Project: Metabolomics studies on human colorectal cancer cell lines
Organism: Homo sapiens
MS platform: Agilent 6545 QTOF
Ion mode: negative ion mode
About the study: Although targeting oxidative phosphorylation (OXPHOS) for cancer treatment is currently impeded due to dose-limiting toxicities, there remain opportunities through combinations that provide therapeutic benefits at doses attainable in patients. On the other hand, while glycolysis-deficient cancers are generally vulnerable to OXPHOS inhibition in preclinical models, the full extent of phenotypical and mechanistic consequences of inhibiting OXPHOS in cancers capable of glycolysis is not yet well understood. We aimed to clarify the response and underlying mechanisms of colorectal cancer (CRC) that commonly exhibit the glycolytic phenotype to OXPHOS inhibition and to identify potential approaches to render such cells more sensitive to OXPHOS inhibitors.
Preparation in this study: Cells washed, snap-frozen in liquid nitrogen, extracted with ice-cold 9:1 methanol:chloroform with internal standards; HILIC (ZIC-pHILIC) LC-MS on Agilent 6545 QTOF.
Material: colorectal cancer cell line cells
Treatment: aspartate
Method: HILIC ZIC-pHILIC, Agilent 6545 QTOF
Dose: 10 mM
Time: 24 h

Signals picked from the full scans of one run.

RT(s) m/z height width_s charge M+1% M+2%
668 295.002 2.1e3 16 - - -
669 146.045 8.8e3 25 - - -
670 331.000 2.8e3 5 - - -
671 112.028 2.6e3 77 - - -
674 325.205 2.3e3 34 - - -
674 96.979 3.1e3 7 - - -
674 81.046 2.3e3 40 - - -
677 174.077 3.3e3 21 - - -
677 79.958 2.4e3 23 - - -
678 603.987 2.3e3 15 - - -
679 96.982 2.2e3 6 - - -
679 419.080 2.2e3 9 - - -
682 331.001 2.4e3 24 - - -
684 560.900 8.3e3 19 - - -
685 188.052 2.8e3 26 - - -
685 146.980 4.2e3 36 - - -
685 313.930 3.4e3 25 - - -
686 152.003 3.8e3 22 - - -
686 102.031 3.1e3 12 - - -
687 174.016 3.0e3 20 - - -
688 138.000 2.3e3 33 - - -
691 544.992 2.5e3 14 - - -
691 311.189 2.3e3 31 - - -
692 418.099 3.1e3 3 - - -
694 345.000 4.1e3 59 - - -
697 435.106 5.4e3 9 - - -
700 215.065 3.8e3 13 - - -
700 217.083 1.0e4 22 1 12 -
700 161.046 5.3e3 26 - - -
700 295.003 2.8e3 21 - - -
701 283.163 4.9e3 26 - - -
702 146.966 8.6e3 35 - - -
702 247.456 2.9e3 10 - - -
703 394.998 4.5e3 52 - - -
703 416.112 2.9e3 18 - - -
704 239.157 3.8e3 19 - - -
704 250.975 2.3e3 25 - - -
705 373.083 2.9e3 44 - - -
706 213.013 8.6e3 25 - - -
706 213.030 4.3e3 24 - - -
706 418.099 4.0e3 5 - - -
706 444.996 3.5e3 24 - - -
706 283.184 2.4e3 23 - - -
706 488.962 2.2e3 212 - - -
706 229.108 2.1e3 18 - - -
707 217.101 5.1e3 22 - - -
707 135.104 2.6e3 26 - - -
708 161.061 2.8e3 26 - - -
708 255.981 2.6e3 36 - - -
708 189.076 2.5e3 25 - - -
709 120.053 5.2e3 18 - - -
710 430.973 2.7e3 37 - - -
710 295.002 2.3e3 30 - - -
711 281.111 8.7e3 23 1 20 -
711 281.132 4.8e3 23 - - -
711 544.992 3.1e3 17 - - -
712 150.017 1.1e4 26 - - -
712 131.104 1.0e4 22 - - -
712 279.079 9.2e3 20 - - -
712 438.966 2.2e3 56 - - -
713 150.032 5.1e3 26 - - -
714 156.012 2.8e3 28 - - -
714 280.063 2.4e3 20 - - -
714 224.023 2.3e3 23 - - -
715 257.078 3.5e3 21 - - -
716 331.000 2.8e3 7 - - -
716 60.994 5.9e3 50 - - -
716 223.170 3.5e3 32 - - -
717 156.028 2.2e3 15 - - -
718 303.002 3.9e3 27 - - -
718 267.159 3.3e3 32 - - -
719 1049.036 2.9e3 27 1 40 -
720 373.087 2.9e3 10 - - -
720 173.078 2.6e3 8 - - -
721 120.053 5.4e3 11 - - -
721 239.158 4.0e3 188 - - -
722 131.024 7.2e3 26 - - -
722 208.028 3.5e3 19 - - -
723 560.900 8.0e3 13 - - -
723 331.001 2.5e3 9 - - -
724 61.003 3.4e3 49 - - -
725 435.106 5.5e3 16 - - -
725 304.000 2.6e3 24 - - -
726 302.020 1.1e4 26 1 20 -
727 173.056 6.4e3 22 - - -
727 494.994 3.4e3 20 - - -
727 112.028 2.2e3 60 - - -
728 416.112 3.4e3 11 - - -
728 252.034 3.0e3 16 - - -
728 544.993 2.6e3 13 - - -
729 126.919 8.9e3 155 - - -
729 352.098 6.2e3 22 - - -
729 267.073 3.1e3 24 - - -
729 208.045 2.2e3 17 - - -
729 325.206 2.2e3 24 - - -
730 135.031 3.3e3 16 - - -
730 267.095 2.7e3 26 - - -
730 311.189 2.7e3 22 - - -
731 326.031 3.4e3 70 - - -
731 208.029 3.1e3 12 - - -
732 418.099 4.2e3 18 - - -
732 232.942 2.6e3 22 - - -
732 140.986 2.4e3 16 - - -
733 250.976 2.2e3 24 - - -
735 373.104 2.2e3 14 - - -
735 293.196 2.2e3 44 - - -
735 258.941 3.0e3 24 - - -
736 138.000 2.5e3 28 - - -
736 304.072 2.4e3 7 - - -
737 174.956 2.7e3 32 - - -
737 188.093 2.2e3 72 - - -
738 187.089 8.9e3 21 - - -
739 169.098 3.7e3 20 - - -
740 603.988 2.8e3 9 - - -
741 651.312 7.1e3 20 1 35 -
741 304.053 5.5e3 28 - - -
742 144.030 4.4e3 23 - - -
743 330.980 5.5e3 301 - - -
743 144.045 4.7e3 33 - - -
743 126.020 4.4e3 18 - - -
743 243.087 2.6e3 17 - - -
744 120.053 5.1e3 7 - - -
744 416.112 3.7e3 18 - - -
744 192.034 2.8e3 19 - - -
745 170.080 3.6e3 28 - - -
745 147.029 3.3e3 29 - - -
746 247.166 3.1e3 20 - - -
746 283.183 2.8e3 24 - - -
746 603.988 2.6e3 5 - - -
747 116.071 3.9e3 19 - - -
749 98.037 9.9e3 20 - - -
749 72.046 7.9e3 22 - - -
749 304.072 2.8e3 18 - - -
750 173.098 2.8e3 32 - - -
750 394.998 4.8e3 31 - - -
751 283.163 5.9e3 23 - - -
751 444.997 3.3e3 16 - - -
751 494.992 2.9e3 4 - - -
751 176.002 2.4e3 14 - - -
752 84.057 6.1e3 24 - - -
752 693.971 2.3e3 625 - - -
752 104.035 9.7e3 18 - - -
752 72.056 4.8e3 20 - - -
752 104.048 4.5e3 22 - - -
752 345.000 3.9e3 149 - - -
753 320.011 1.0e4 26 - - -
753 418.098 4.2e3 7 - - -
753 331.001 2.8e3 23 - - -
754 173.082 6.1e3 22 - - -
754 231.021 4.1e3 26 - - -
754 326.034 2.9e3 3 - - -
756 320.031 5.4e3 25 - - -
758 168.028 3.0e3 22 - - -
758 96.990 2.1e3 9 - - -
759 373.083 3.4e3 198 - - -
760 544.993 2.6e3 6 - - -
760 301.121 3.8e3 11 - - -
761 258.941 2.7e3 9 - - -
761 301.141 2.2e3 7 - - -
762 694.959 2.6e3 191 - - -
762 325.205 2.2e3 18 - - -
762 138.019 2.4e3 26 - - -
764 352.098 5.4e3 28 - - -
764 435.106 5.0e3 26 - - -
764 189.077 3.1e3 11 - - -
766 124.991 1.1e4 23 - - -
766 125.005 5.4e3 22 - - -
766 560.899 8.7e3 12 - - -
766 187.062 4.3e3 16 - - -
767 416.111 4.0e3 57 - - -
769 120.053 4.8e3 5 - - -
769 326.030 3.0e3 10 - - -
769 189.041 8.2e3 25 - - -
769 188.035 8.0e3 49 - - -
769 116.928 2.4e3 32 - - -
770 394.998 3.8e3 5 - - -
771 603.986 2.7e3 9 - - -
771 247.457 2.3e3 3 - - -
771 319.098 5.6e3 20 - - -
771 100.040 3.7e3 21 - - -
772 233.020 6.8e3 40 - - -
772 233.039 4.2e3 38 - - -
772 434.098 2.4e3 45 - - -
773 322.030 8.4e3 22 - - -
773 326.034 3.0e3 26 - - -
773 150.054 3.5e3 23 - - -
773 293.134 2.9e3 22 - - -
774 374.115 6.4e3 19 1 23 -
774 293.115 4.7e3 24 - - -
774 198.971 3.1e3 188 - - -
775 188.052 4.3e3 53 - - -
775 128.080 2.6e3 21 - - -
776 164.035 2.2e3 48 - - -
777 377.047 5.8e3 27 - - -
777 429.154 5.4e3 18 1 30 -
777 471.942 3.1e3 91 - - -
777 377.069 2.8e3 20 - - -
777 113.074 5.0e3 34 - - -
777 232.943 3.0e3 20 - - -
778 127.026 4.4e3 22 - - -
